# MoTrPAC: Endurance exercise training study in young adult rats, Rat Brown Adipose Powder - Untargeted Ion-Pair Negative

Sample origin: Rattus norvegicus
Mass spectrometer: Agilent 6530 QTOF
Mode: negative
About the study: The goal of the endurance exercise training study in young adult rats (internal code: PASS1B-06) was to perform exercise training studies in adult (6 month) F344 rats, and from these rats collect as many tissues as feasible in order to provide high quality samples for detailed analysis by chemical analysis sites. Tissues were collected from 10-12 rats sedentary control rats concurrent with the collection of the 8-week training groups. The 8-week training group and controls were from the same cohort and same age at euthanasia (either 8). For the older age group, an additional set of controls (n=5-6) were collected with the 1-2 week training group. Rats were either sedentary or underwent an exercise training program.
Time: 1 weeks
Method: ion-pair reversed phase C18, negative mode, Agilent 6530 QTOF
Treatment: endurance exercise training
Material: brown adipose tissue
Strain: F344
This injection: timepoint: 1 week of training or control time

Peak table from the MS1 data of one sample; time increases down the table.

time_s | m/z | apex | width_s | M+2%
850 | 1056.021 | 2.8e3 | 14 | -
850 | 1085.009 | 2.8e3 | 12 | -
850 | 1094.023 | 2.7e3 | 13 | -
850 | 962.996 | 2.1e3 | 25 | -
850 | 929.001 | 2.0e3 | 14 | -
851 | 471.241 | 5.8e3 | 17 | -
851 | 1132.998 | 3.4e3 | 23 | -
851 | 1092.997 | 3.4e3 | 27 | -
851 | 1146.998 | 3.3e3 | 27 | -
851 | 1104.995 | 3.2e3 | 32 | -
851 | 1086.993 | 3.1e3 | 25 | -
851 | 1056.991 | 3.1e3 | 25 | -
851 | 1100.009 | 3.0e3 | 27 | -
851 | 1082.996 | 3.0e3 | 31 | -
851 | 1036.006 | 3.0e3 | 36 | -
851 | 1024.989 | 2.7e3 | 28 | -
851 | 1005.995 | 2.1e3 | 8 | -
852 | 231.933 | 6.1e3 | 31 | -
852 | 1016.251 | 5.0e3 | 8 | -
852 | 1173.003 | 3.6e3 | 36 | -
852 | 1189.001 | 3.6e3 | 28 | -
852 | 1155.001 | 3.4e3 | 31 | -
852 | 1066.005 | 3.4e3 | 36 | -
852 | 1090.994 | 3.2e3 | 22 | -
852 | 1152.996 | 3.2e3 | 25 | -
852 | 1020.993 | 2.7e3 | 32 | -
852 | 1006.989 | 2.7e3 | 27 | -
852 | 1030.993 | 2.7e3 | 15 | -
852 | 1008.990 | 2.7e3 | 24 | -
852 | 992.987 | 2.6e3 | 15 | -
852 | 1092.014 | 2.5e3 | 15 | -
852 | 1010.991 | 2.5e3 | 32 | -
852 | 958.005 | 2.4e3 | 13 | -
852 | 970.994 | 2.4e3 | 17 | -
852 | 960.991 | 2.1e3 | 33 | -
853 | 564.269 | 6.7e3 | 4 | -
853 | 553.276 | 5.5e3 | 4 | -
853 | 283.124 | 4.8e3 | 7 | -
853 | 1166.996 | 3.7e3 | 27 | -
853 | 1165.002 | 3.3e3 | 30 | -
853 | 1050.996 | 2.8e3 | 27 | -
853 | 998.992 | 2.8e3 | 30 | -
853 | 991.995 | 2.6e3 | 9 | -
853 | 528.449 | 2.0e3 | 5 | -
854 | 980.984 | 4.1e3 | 43 | -
854 | 868.023 | 4.1e3 | 18 | -
854 | 1038.989 | 3.6e3 | 23 | -
854 | 1171.000 | 3.5e3 | 32 | -
854 | 1108.993 | 3.4e3 | 24 | -
854 | 1114.996 | 3.3e3 | 33 | -
854 | 1135.000 | 3.3e3 | 25 | -
854 | 1180.998 | 3.3e3 | 35 | -
854 | 1159.001 | 3.3e3 | 31 | -
854 | 1119.000 | 3.3e3 | 25 | -
854 | 1106.996 | 3.3e3 | 27 | -
854 | 1137.000 | 3.3e3 | 33 | -
854 | 1094.998 | 3.1e3 | 27 | -
854 | 1074.990 | 3.0e3 | 16 | -
854 | 1050.007 | 3.0e3 | 42 | -
854 | 1032.994 | 3.0e3 | 23 | -
854 | 1184.013 | 2.9e3 | 37 | -
854 | 1040.992 | 2.8e3 | 28 | -
854 | 998.004 | 2.8e3 | 42 | -
854 | 1052.993 | 2.8e3 | 31 | -
854 | 972.001 | 2.7e3 | 34 | -
854 | 1000.988 | 2.6e3 | 30 | -
854 | 919.993 | 2.6e3 | 32 | -
854 | 1012.992 | 2.3e3 | 22 | -
854 | 585.325 | 2.3e3 | 25 | -
855 | 996.695 | 1.0e4 | 17 | -
855 | 952.996 | 5.1e3 | 20 | 41
855 | 1116.998 | 4.0e3 | 32 | -
855 | 1142.998 | 3.5e3 | 36 | -
855 | 1185.006 | 3.5e3 | 23 | -
855 | 1098.996 | 3.5e3 | 28 | -
855 | 1195.004 | 3.3e3 | 32 | 102
855 | 1138.997 | 3.2e3 | 24 | -
855 | 1130.008 | 3.2e3 | 39 | 88
855 | 1064.993 | 3.0e3 | 35 | -
855 | 1046.991 | 2.9e3 | 23 | -
855 | 1142.010 | 2.9e3 | 39 | -
855 | 415.333 | 2.9e3 | 13 | -
855 | 1016.000 | 2.8e3 | 27 | -
855 | 1062.993 | 2.7e3 | 10 | -
855 | 1006.002 | 2.4e3 | 6 | -
855 | 994.988 | 2.4e3 | 28 | -
855 | 968.992 | 2.3e3 | 37 | -
855 | 974.982 | 2.3e3 | 5 | -
855 | 938.986 | 2.1e3 | 16 | -
856 | 484.255 | 4.5e3 | 24 | -
856 | 686.179 | 4.2e3 | 6 | -
856 | 771.153 | 3.4e3 | 6 | -
856 | 1124.997 | 3.3e3 | 29 | -
856 | 1034.002 | 3.3e3 | 32 | -
856 | 1088.011 | 3.1e3 | 38 | -
856 | 1068.006 | 3.0e3 | 37 | -
856 | 1001.996 | 2.9e3 | 37 | -
856 | 1040.010 | 2.9e3 | 21 | -
856 | 1078.001 | 2.9e3 | 39 | -
856 | 1109.002 | 2.6e3 | 8 | -
856 | 941.096 | 2.3e3 | 9 | -
856 | 940.006 | 2.3e3 | 31 | -
856 | 961.992 | 2.2e3 | 16 | -
856 | 1014.235 | 2.2e3 | 8 | -
857 | 992.256 | 6.4e3 | 6 | -
857 | 434.268 | 6.3e3 | 6 | -
857 | 516.232 | 5.1e3 | 6 | -
857 | 1120.995 | 3.4e3 | 22 | -
857 | 1072.993 | 3.2e3 | 26 | -
857 | 225.176 | 3.2e3 | 5 | -
857 | 1120.010 | 3.1e3 | 17 | -
857 | 856.126 | 3.0e3 | 8 | -
857 | 1032.006 | 3.0e3 | 29 | -
857 | 1160.009 | 3.0e3 | 27 | -
857 | 1009.999 | 3.0e3 | 22 | -
857 | 1022.990 | 2.9e3 | 28 | -
857 | 1042.997 | 2.8e3 | 35 | -
857 | 978.989 | 2.5e3 | 31 | -
857 | 910.969 | 2.4e3 | 15 | -
857 | 912.984 | 2.3e3 | 24 | -
858 | 572.287 | 5.2e3 | 31 | -
858 | 1122.985 | 3.8e3 | 19 | -
858 | 1144.013 | 3.5e3 | 33 | -
858 | 1140.995 | 3.2e3 | 21 | -
858 | 1090.006 | 3.1e3 | 37 | -
858 | 1190.013 | 3.1e3 | 37 | -
858 | 1007.998 | 3.0e3 | 36 | -
858 | 1080.009 | 2.9e3 | 35 | -
858 | 1014.992 | 2.6e3 | 25 | -
858 | 968.000 | 2.6e3 | 29 | -
858 | 951.995 | 2.5e3 | 35 | -
858 | 352.230 | 2.5e3 | 33 | -
858 | 955.997 | 2.2e3 | 36 | -
858 | 946.216 | 2.1e3 | 13 | -
859 | 1037.986 | 5.1e3 | 36 | -
859 | 266.201 | 4.7e3 | 7 | -
859 | 1112.997 | 3.4e3 | 30 | -
859 | 1064.002 | 3.4e3 | 26 | -
859 | 1152.010 | 3.3e3 | 30 | -
859 | 1164.010 | 3.2e3 | 37 | -
859 | 1096.995 | 3.2e3 | 24 | -
859 | 1062.003 | 3.2e3 | 25 | -
859 | 1178.013 | 3.1e3 | 29 | -
859 | 1124.007 | 3.0e3 | 35 | -
859 | 1060.007 | 3.0e3 | 35 | -
859 | 1134.010 | 3.0e3 | 37 | -
859 | 1022.002 | 3.0e3 | 25 | -
859 | 1048.995 | 2.9e3 | 28 | -
859 | 329.194 | 2.8e3 | 5 | -
859 | 1082.008 | 2.7e3 | 35 | -
859 | 984.986 | 2.6e3 | 33 | 84
859 | 963.998 | 2.4e3 | 36 | -
859 | 512.288 | 2.3e3 | 22 | -
859 | 949.996 | 2.1e3 | 35 | -
859 | 456.288 | 2.1e3 | 4 | -
859 | 937.994 | 2.1e3 | 18 | -
859 | 485.259 | 2.1e3 | 16 | -
859 | 541.370 | 2.0e3 | 5 | -
859 | 493.313 | 2.0e3 | 16 | -
860 | 295.145 | 8.0e3 | 5 | -
860 | 1162.012 | 3.3e3 | 42 | -
860 | 1138.010 | 3.2e3 | 41 | -
860 | 1126.010 | 3.2e3 | 42 | -
860 | 1118.009 | 3.1e3 | 34 | -
860 | 1106.009 | 3.1e3 | 39 | -
860 | 1168.013 | 3.0e3 | 34 | -
860 | 1072.008 | 3.0e3 | 39 | -
860 | 1156.012 | 3.0e3 | 25 | -
860 | 1054.003 | 2.9e3 | 31 | -
860 | 1140.011 | 2.8e3 | 25 | -
860 | 970.000 | 2.7e3 | 29 | -
860 | 1044.986 | 2.7e3 | 8 | -
860 | 527.294 | 2.3e3 | 4 | -
860 | 956.987 | 2.1e3 | 23 | -
861 | 972.232 | 7.1e3 | 6 | -
861 | 1128.010 | 3.4e3 | 30 | -
861 | 1102.008 | 3.4e3 | 38 | -
861 | 1110.008 | 3.4e3 | 35 | -
861 | 1003.999 | 3.3e3 | 22 | -
861 | 1070.007 | 3.1e3 | 36 | -
861 | 1174.009 | 3.0e3 | 37 | -
861 | 1052.004 | 2.9e3 | 36 | -
861 | 1016.996 | 2.9e3 | 25 | -
861 | 1014.000 | 2.8e3 | 32 | -
861 | 976.000 | 2.8e3 | 39 | -
861 | 1000.003 | 2.4e3 | 34 | -
861 | 973.998 | 2.4e3 | 29 | -
861 | 1085.005 | 2.4e3 | 22 | -
861 | 560.258 | 2.3e3 | 10 | -
862 | 538.276 | 3.7e3 | 7 | -
862 | 1098.005 | 3.3e3 | 37 | -
862 | 1136.012 | 3.3e3 | 24 | -
862 | 1146.010 | 3.2e3 | 42 | -
862 | 1192.010 | 3.2e3 | 39 | -
862 | 1026.995 | 3.2e3 | 19 | -
862 | 1108.007 | 3.1e3 | 37 | -
862 | 995.999 | 3.1e3 | 34 | -
862 | 1086.008 | 3.1e3 | 36 | -
862 | 1076.005 | 3.0e3 | 25 | -
862 | 1114.010 | 2.9e3 | 38 | -
